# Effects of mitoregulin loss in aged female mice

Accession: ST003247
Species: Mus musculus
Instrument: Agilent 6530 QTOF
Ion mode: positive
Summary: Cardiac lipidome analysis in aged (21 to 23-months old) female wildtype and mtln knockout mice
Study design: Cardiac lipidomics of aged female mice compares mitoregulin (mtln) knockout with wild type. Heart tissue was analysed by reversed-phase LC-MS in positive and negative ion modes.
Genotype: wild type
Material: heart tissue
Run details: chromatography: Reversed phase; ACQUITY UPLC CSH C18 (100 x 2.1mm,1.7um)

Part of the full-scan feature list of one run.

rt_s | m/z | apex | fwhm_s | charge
778 | 1471.032 | 7.9e4 | 7 | 1
778 | 975.743 | 4.0e4 | 7 | 1
779 | 996.801 | 2.9e5 | 7 | 1
779 | 700.627 | 5.4e4 | 6 | 1
779 | 872.760 | 3.4e4 | 7 | -
779 | 1001.755 | 3.1e4 | 8 | 1
779 | 940.830 | 2.8e4 | 13 | 1
781 | 868.738 | 5.2e4 | 6 | 1
783 | 894.755 | 1.6e5 | 8 | 1
783 | 917.698 | 3.5e4 | 7 | 1
783 | 870.745 | 2.0e5 | 5 | 1
783 | 901.717 | 1.3e5 | 5 | 1
783 | 980.860 | 1.2e5 | 8 | 1
783 | 940.816 | 2.7e4 | 5 | 1
784 | 967.834 | 1.2e5 | 5 | 1
785 | 896.762 | 1.4e6 | 5 | 1
785 | 966.838 | 1.8e5 | 5 | 1
788 | 941.696 | 2.5e4 | 8 | 1
788 | 920.769 | 1.3e6 | 7 | 1
788 | 990.845 | 1.3e5 | 6 | 1
788 | 925.727 | 9.4e4 | 8 | 1
788 | 1004.860 | 9.0e4 | 6 | 1
790 | 946.784 | 1.7e6 | 7 | 1
790 | 1016.859 | 1.5e5 | 6 | 1
790 | 1030.874 | 1.0e5 | 6 | 1
790 | 970.780 | 3.7e4 | 7 | 1
791 | 951.740 | 1.3e5 | 9 | 1
791 | 967.712 | 3.6e4 | 10 | 1
793 | 972.799 | 1.5e5 | 11 | 1
796 | 977.760 | 2.5e4 | 7 | 1
800 | 996.800 | 1.1e5 | 6 | 1
801 | 922.786 | 9.4e5 | 7 | 1
801 | 992.862 | 1.0e5 | 6 | 1
801 | 927.741 | 8.8e4 | 8 | 1
801 | 1006.877 | 7.0e4 | 7 | 1
801 | 714.617 | 4.3e4 | 6 | 1
802 | 948.802 | 9.7e5 | 6 | 1
802 | 953.754 | 8.8e4 | 10 | 1
802 | 1032.892 | 6.0e4 | 7 | 1
803 | 1018.880 | 8.4e4 | 8 | 1
803 | 953.762 | 8.1e4 | 9 | 1
803 | 998.812 | 9.7e4 | 16 | 1
804 | 820.739 | 1.3e5 | 6 | 1
804 | 890.818 | 2.6e4 | 4 | 1
805 | 930.848 | 4.7e4 | 4 | 1
806 | 846.757 | 4.2e5 | 7 | 1
806 | 916.833 | 6.7e4 | 7 | 1
806 | 851.710 | 4.1e4 | 6 | 1
809 | 893.696 | 2.6e4 | 7 | 1
810 | 877.724 | 1.0e5 | 7 | 1
810 | 872.769 | 1.9e6 | 7 | 1
810 | 942.846 | 2.6e5 | 7 | 1
810 | 956.860 | 1.7e5 | 7 | 1
813 | 898.786 | 3.8e6 | 7 | 1
813 | 968.863 | 4.7e5 | 7 | 1
813 | 982.878 | 2.9e5 | 7 | 1
813 | 903.741 | 1.5e5 | 9 | 1
813 | 919.712 | 3.8e4 | 8 | 1
815 | 1000.831 | 3.6e4 | 15 | 1
816 | 896.771 | 5.8e5 | 6 | 1
816 | 966.846 | 5.7e4 | 6 | 1
816 | 980.860 | 4.4e4 | 7 | 1
817 | 922.782 | 1.7e6 | 7 | 1
817 | 992.859 | 1.6e5 | 6 | 1
817 | 1006.874 | 1.1e5 | 6 | 1
818 | 927.749 | 1.1e5 | 6 | 1
819 | 948.799 | 1.1e6 | 9 | 1
819 | 1018.875 | 8.4e4 | 9 | 1
820 | 1032.889 | 5.7e4 | 9 | 1
820 | 690.615 | 4.8e4 | 8 | 1
820 | 974.814 | 1.6e5 | 8 | 1
821 | 953.754 | 1.0e5 | 6 | 1
823 | 860.767 | 2.7e4 | 7 | 1
825 | 886.790 | 3.3e4 | 9 | 1
827 | 955.775 | 5.3e4 | 12 | -
827 | 956.791 | 3.5e4 | 11 | -
827 | 929.761 | 7.6e4 | 9 | 1
827 | 994.883 | 7.5e4 | 7 | 1
827 | 1008.898 | 5.4e4 | 7 | 1
827 | 1020.898 | 4.6e4 | 10 | 1
827 | 1034.913 | 3.1e4 | 10 | 1
828 | 924.807 | 7.9e5 | 9 | 1
829 | 950.822 | 6.0e5 | 9 | 1
830 | 900.873 | 9.8e4 | 3 | 1
831 | 829.804 | 7.9e5 | 6 | 1
831 | 913.894 | 9.5e4 | 6 | 1
831 | 834.757 | 5.6e4 | 6 | 1
831 | 828.793 | 4.3e4 | 6 | -
832 | 796.740 | 2.5e4 | 6 | 1
832 | 822.759 | 1.7e5 | 6 | 1
832 | 976.837 | 1.0e5 | 8 | 1
832 | 906.817 | 3.3e4 | 5 | 1
832 | 892.836 | 2.9e4 | 6 | 1
835 | 853.731 | 5.4e4 | 6 | 1
836 | 848.777 | 1.1e6 | 8 | 1
836 | 918.854 | 1.5e5 | 7 | 1
836 | 879.747 | 1.2e5 | 9 | 1
836 | 932.867 | 9.7e4 | 8 | 1
837 | 958.885 | 2.6e5 | 7 | 1
838 | 874.792 | 3.6e6 | 7 | 1
838 | 944.871 | 4.6e5 | 7 | 1
838 | 930.849 | 3.5e4 | 7 | 1
838 | 877.024 | 3.3e4 | 4 | -
840 | 900.808 | 3.9e6 | 8 | 1
840 | 970.886 | 4.6e5 | 8 | 1
840 | 956.866 | 3.5e4 | 7 | 1
840 | 984.901 | 2.8e5 | 8 | 1
842 | 905.764 | 1.4e5 | 10 | 1
842 | 921.735 | 3.2e4 | 11 | 1
843 | 926.822 | 5.1e5 | 10 | 1
845 | 996.897 | 4.4e4 | 11 | 1
845 | 1010.913 | 3.2e4 | 11 | 1
845 | 931.775 | 3.8e4 | 10 | -
847 | 924.806 | 3.6e5 | 6 | 1
847 | 976.836 | 1.3e5 | 8 | 1
847 | 994.882 | 3.1e4 | 7 | 1
847 | 1008.895 | 2.7e4 | 7 | 1
848 | 950.822 | 7.7e5 | 6 | 1
848 | 1020.898 | 5.8e4 | 7 | 1
848 | 1034.913 | 4.2e4 | 7 | 1
849 | 955.779 | 8.1e4 | 6 | 1
850 | 862.788 | 3.2e4 | 9 | 1
852 | 888.803 | 5.4e4 | 7 | 1
854 | 914.819 | 4.2e4 | 9 | 1
856 | 957.790 | 3.5e4 | 12 | -
857 | 978.853 | 1.0e5 | 9 | 1
857 | 953.839 | 1.7e5 | 13 | 1
859 | 926.821 | 3.2e5 | 7 | 1
859 | 908.814 | 5.8e4 | 6 | 1
859 | 855.743 | 3.9e4 | 7 | 1
860 | 824.771 | 1.8e5 | 6 | 1
861 | 850.788 | 1.2e6 | 5 | 1
861 | 920.866 | 1.7e5 | 6 | 1
861 | 934.873 | 1.1e5 | 6 | 1
862 | 876.804 | 2.6e6 | 7 | 1
862 | 946.880 | 3.4e5 | 7 | 1
862 | 960.895 | 2.0e5 | 7 | 1
863 | 902.820 | 2.7e6 | 6 | 1
864 | 972.898 | 3.2e5 | 6 | 1
864 | 986.913 | 1.9e5 | 7 | 1
864 | 930.844 | 1.7e5 | 6 | 1
864 | 881.760 | 9.1e4 | 9 | 1
864 | 907.778 | 1.4e5 | 6 | 1
864 | 998.916 | 7.0e4 | 8 | 1
864 | 1013.934 | 2.9e4 | 9 | 1
866 | 369.354 | 1.2e5 | 5 | 1
866 | 933.799 | 3.8e4 | 5 | -
867 | 675.680 | 3.1e4 | 6 | 1
867 | 955.856 | 7.9e4 | 9 | -
869 | 978.853 | 9.5e4 | 6 | 1
869 | 1004.869 | 4.8e4 | 6 | 1
869 | 954.853 | 1.3e5 | 9 | -
870 | 890.820 | 7.1e4 | 6 | 1
870 | 864.804 | 3.3e4 | 5 | 1
871 | 860.809 | 3.6e4 | 5 | 1
872 | 916.835 | 7.2e4 | 6 | 1
872 | 980.868 | 8.5e4 | 9 | 1
873 | 1006.885 | 4.4e4 | 7 | 1
874 | 936.847 | 6.8e4 | 6 | 1
875 | 910.816 | 6.5e4 | 6 | 1
876 | 878.823 | 6.6e5 | 4 | 1
876 | 852.805 | 1.4e5 | 5 | 1
876 | 962.902 | 9.7e4 | 4 | 1
876 | 948.899 | 9.7e4 | 5 | 1
876 | 883.777 | 3.0e4 | 5 | 1
876 | 922.881 | 2.4e4 | 4 | 1
877 | 904.839 | 1.2e6 | 6 | 1
877 | 930.855 | 6.8e5 | 6 | 1
877 | 974.916 | 1.5e5 | 6 | 1
877 | 988.928 | 1.3e5 | 5 | 1
877 | 1000.931 | 7.2e4 | 6 | 1
877 | 1014.944 | 5.9e4 | 6 | 1
877 | 909.794 | 5.6e4 | 6 | -
877 | 935.814 | 3.0e4 | 6 | -
877 | 956.870 | 2.4e5 | 6 | 1
878 | 912.838 | 3.1e4 | 9 | 1
879 | 982.888 | 5.6e4 | 7 | 1
881 | 836.814 | 3.7e4 | 4 | 1
881 | 862.830 | 6.9e4 | 4 | 1
881 | 918.858 | 3.4e4 | 5 | 1
881 | 944.872 | 3.0e4 | 4 | 1
882 | 888.846 | 4.7e4 | 4 | 1
883 | 1008.908 | 3.4e4 | 8 | 1
883 | 914.859 | 2.6e4 | 6 | 1
884 | 964.879 | 8.9e4 | 5 | 1
884 | 938.857 | 5.2e4 | 4 | 1
884 | 990.905 | 4.6e4 | 3 | 1
885 | 958.886 | 2.1e5 | 5 | 1
885 | 932.871 | 2.0e5 | 4 | 1
885 | 906.853 | 1.3e5 | 4 | 1
885 | 1028.961 | 5.2e4 | 5 | 1
885 | 880.836 | 4.2e4 | 4 | 1
885 | 1016.956 | 3.7e4 | 5 | 1
885 | 1002.947 | 3.6e4 | 5 | 1
885 | 1042.976 | 3.4e4 | 6 | 1
885 | 976.930 | 2.5e4 | 5 | 1
886 | 984.901 | 8.3e4 | 5 | 1
886 | 966.887 | 3.8e4 | 7 | 1
886 | 940.871 | 2.9e4 | 8 | 1
889 | 864.842 | 4.3e4 | 4 | 1
